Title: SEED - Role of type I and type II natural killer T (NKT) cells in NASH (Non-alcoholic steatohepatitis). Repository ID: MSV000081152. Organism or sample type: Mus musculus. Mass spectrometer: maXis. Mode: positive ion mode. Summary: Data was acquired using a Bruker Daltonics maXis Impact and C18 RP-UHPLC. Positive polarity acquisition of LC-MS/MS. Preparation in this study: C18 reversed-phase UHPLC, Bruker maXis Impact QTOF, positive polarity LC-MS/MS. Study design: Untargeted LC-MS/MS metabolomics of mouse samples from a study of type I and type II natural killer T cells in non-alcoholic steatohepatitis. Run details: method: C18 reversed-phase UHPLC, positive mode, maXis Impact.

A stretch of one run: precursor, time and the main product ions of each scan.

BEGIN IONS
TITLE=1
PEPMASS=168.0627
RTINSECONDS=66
120.0813 100
103.0551 66
84.9615 48
91.0553 17
105.0463 16
121.0842 16
93.0718 10
104.0571 9
79.0573 8
102.9698 7
151.0749 6
134.9438 5
95.0505 5
END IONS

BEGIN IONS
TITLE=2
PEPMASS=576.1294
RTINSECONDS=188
254.0327 100
415.0818 84
236.0228 71
397.0718 61
210.0433 35
218.0122 32
192.0320 27
327.1008 25
272.0436 20
228.0530 19
345.1107 19
416.0833 17
174.0219 14
398.0742 11
255.0374 10
353.0820 10
237.0287 9
105.0337 9
371.0908 8
309.0858 7
358.0605 6
211.0459 5
END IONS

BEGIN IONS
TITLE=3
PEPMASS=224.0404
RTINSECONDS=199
88.0227 100
134.0276 65
147.0453 19
91.0547 14
174.9851 12
119.0494 11
132.0459 6
176.9799 6
178.0462 6
184.9690 6
207.1500 5
130.0625 5
156.9734 5
138.9634 5
79.0554 5
166.0852 4
110.0589 4
END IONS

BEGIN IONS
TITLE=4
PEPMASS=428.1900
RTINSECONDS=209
248.1254 100
428.1889 30
203.0515 23
120.0800 14
250.1416 13
110.0736 13
86.0984 12
282.1013 10
215.1382 9
201.1222 9
136.0769 9
249.1290 8
266.1338 6
229.1571 6
130.0509 5
156.1024 5
84.0468 5
283.0547 5
147.1135 4
156.0795 4
148.1122 4
251.1462 4
END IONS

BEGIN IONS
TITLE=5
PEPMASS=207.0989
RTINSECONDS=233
103.0548 100
131.0492 97
132.0529 17
174.9844 10
104.0580 9
105.0711 8
138.9644 6
184.9682 6
156.9737 5
105.0446 5
END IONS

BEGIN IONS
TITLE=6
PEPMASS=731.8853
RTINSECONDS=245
267.1491 100
295.1430 79
120.0813 79
424.1875 63
357.2127 56
355.1975 35
469.2429 30
425.1910 29
226.1188 29
215.1389 28
243.1340 22
268.1536 21
638.3182 18
570.2877 16
296.1474 14
358.2120 14
490.2641 13
227.1031 13
326.1727 13
277.1163 13
396.1884 12
537.2767 12
END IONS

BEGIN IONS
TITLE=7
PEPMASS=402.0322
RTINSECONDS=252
379.0145 100
317.0703 44
361.0041 40
299.0583 39
397.0271 23
281.0455 17
380.0151 14
318.0707 9
398.0285 9
300.0627 9
333.0604 8
194.9962 7
362.0038 7
213.0090 7
381.0196 7
149.0601 4
END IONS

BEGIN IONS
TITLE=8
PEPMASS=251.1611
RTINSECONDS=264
199.0755 100
137.0233 82
251.1585 79
227.0689 75
181.0649 53
153.0719 50
237.0529 46
234.9510 42
171.0783 31
157.0643 27
198.9316 26
175.1097 26
END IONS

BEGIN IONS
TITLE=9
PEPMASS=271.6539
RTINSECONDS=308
269.0805 100
254.0569 34
226.0612 34
213.0916 26
270.0833 26
253.0506 25
237.0549 21
197.0583 17
137.0229 14
198.0681 12
225.0545 8
238.0570 7
255.0585 7
181.0644 6
118.0431 6
227.0655 6
224.1237 5
182.0734 5
170.0715 4
214.0951 4
136.0156 4
END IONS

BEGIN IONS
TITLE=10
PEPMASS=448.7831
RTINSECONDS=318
447.2419 100
429.2312 40
355.2628 26
159.1159 14
430.2364 13
445.2246 10
411.2220 9
356.2673 8
446.2802 8
161.1332 7
427.2158 6
373.2744 6
337.2507 5
410.2588 5
107.0863 5
446.7791 5
147.1161 5
437.2801 4
145.1003 4
437.7785 4
177.1268 4
95.0851 4
END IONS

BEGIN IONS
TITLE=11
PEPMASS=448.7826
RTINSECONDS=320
447.2424 100
429.2326 40
355.2617 32
159.1153 17
373.2735 11
411.2218 8
430.2360 8
145.1000 7
337.2497 7
135.1169 7
161.1317 7
356.2623 6
428.2685 6
445.2248 6
95.0865 6
195.1361 6
147.1158 6
446.2799 6
437.2827 5
427.2113 5
133.0999 5
121.1003 4
END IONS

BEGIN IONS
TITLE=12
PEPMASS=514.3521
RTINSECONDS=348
514.3517 100
431.2480 30
449.2585 29
512.3394 23
465.2539 21
467.2668 20
413.2373 18
447.2415 9
466.2563 5
495.2660 5
432.2518 4
450.2630 4
429.2327 3
395.2223 3
511.3089 3
484.3365 3
430.2326 2
414.2431 2
149.1329 2
448.2397 2
END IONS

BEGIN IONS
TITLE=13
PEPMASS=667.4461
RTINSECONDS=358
353.2003 100
371.2108 58
354.2029 19
372.2133 12
335.1901 6
END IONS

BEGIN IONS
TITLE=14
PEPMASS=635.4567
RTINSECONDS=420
337.2050 100
355.2154 84
338.2090 20
356.2196 18
635.4598 6
END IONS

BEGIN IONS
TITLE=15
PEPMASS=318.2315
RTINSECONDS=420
131.0006 100
121.0992 90
95.0876 82
109.1042 77
161.1302 75
133.1012 74
69.0730 61
156.0366 50
128.9868 49
197.1260 49
149.0097 45
END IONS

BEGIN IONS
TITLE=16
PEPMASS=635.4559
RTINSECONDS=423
337.2047 100
355.2150 85
338.2083 20
356.2180 19
635.4573 5
END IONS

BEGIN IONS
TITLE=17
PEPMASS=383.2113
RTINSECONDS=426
337.2063 100
355.2153 64
338.2069 31
169.0254 23
113.0000 17
319.1940 17
320.1966 7
356.2177 7
339.2079 6
198.1264 5
149.0135 5
155.1127 5
357.2324 5
261.1018 5
END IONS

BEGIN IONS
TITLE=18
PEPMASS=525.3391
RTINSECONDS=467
525.3422 100
467.3502 77
481.3643 17
468.3539 16
485.3648 5
END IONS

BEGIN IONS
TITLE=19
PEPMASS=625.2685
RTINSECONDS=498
622.0287 100
623.0328 24
625.2657 15
540.0079 9
538.2592 7
477.9922 5
565.2459 5
558.0169 4
END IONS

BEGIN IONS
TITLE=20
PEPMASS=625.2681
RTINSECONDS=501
622.0298 100
623.0317 24
540.0046 11
625.2670 7
558.0130 6
477.9888 5
END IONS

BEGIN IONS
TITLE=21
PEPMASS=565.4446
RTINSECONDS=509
565.4432 100
293.2071 10
295.2248 7
563.2704 3
563.4258 3
563.3738 2
296.2289 2
294.2105 1
563.5047 1
246.2282 1
562.4920 1
END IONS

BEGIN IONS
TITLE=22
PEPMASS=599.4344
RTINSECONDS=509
337.2044 100
319.1943 36
338.2073 21
279.2311 10
320.1981 9
355.2147 8
END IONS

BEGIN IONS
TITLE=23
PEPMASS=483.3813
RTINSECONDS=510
483.3799 100
481.3640 20
453.3712 20
454.3765 11
187.0376 7
162.0188 3
END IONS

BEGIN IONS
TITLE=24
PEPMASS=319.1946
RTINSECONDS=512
319.1955 100
110.9756 16
81.0699 14
END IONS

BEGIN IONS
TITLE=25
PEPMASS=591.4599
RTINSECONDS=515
591.4599 100
321.2404 13
293.2079 13
322.2427 3
294.2118 3
575.5235 1
589.4366 1
END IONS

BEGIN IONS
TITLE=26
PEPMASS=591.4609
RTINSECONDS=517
591.4603 100
321.2406 13
293.2093 12
294.2102 3
533.2539 3
322.2418 2
534.2612 1
357.2496 1
329.2186 1
589.4141 1
323.2430 1
460.2232 1
END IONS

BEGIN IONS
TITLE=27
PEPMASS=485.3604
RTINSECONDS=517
485.3607 100
483.3819 6
162.0238 4
END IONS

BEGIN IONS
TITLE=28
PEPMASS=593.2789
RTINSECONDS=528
593.2759 100
533.2559 29
591.4638 22
534.2577 12
319.2222 11
535.2670 5
331.2133 5
461.2339 4
295.2211 4
321.2325 4
564.2362 3
320.2277 3
313.1997 3
END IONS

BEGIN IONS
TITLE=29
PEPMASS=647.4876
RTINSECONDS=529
337.2348 100
647.4840 42
338.2387 19
333.2396 12
END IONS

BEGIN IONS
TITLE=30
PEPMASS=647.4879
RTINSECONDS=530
337.2354 100
647.4857 47
338.2398 21
333.2404 21
END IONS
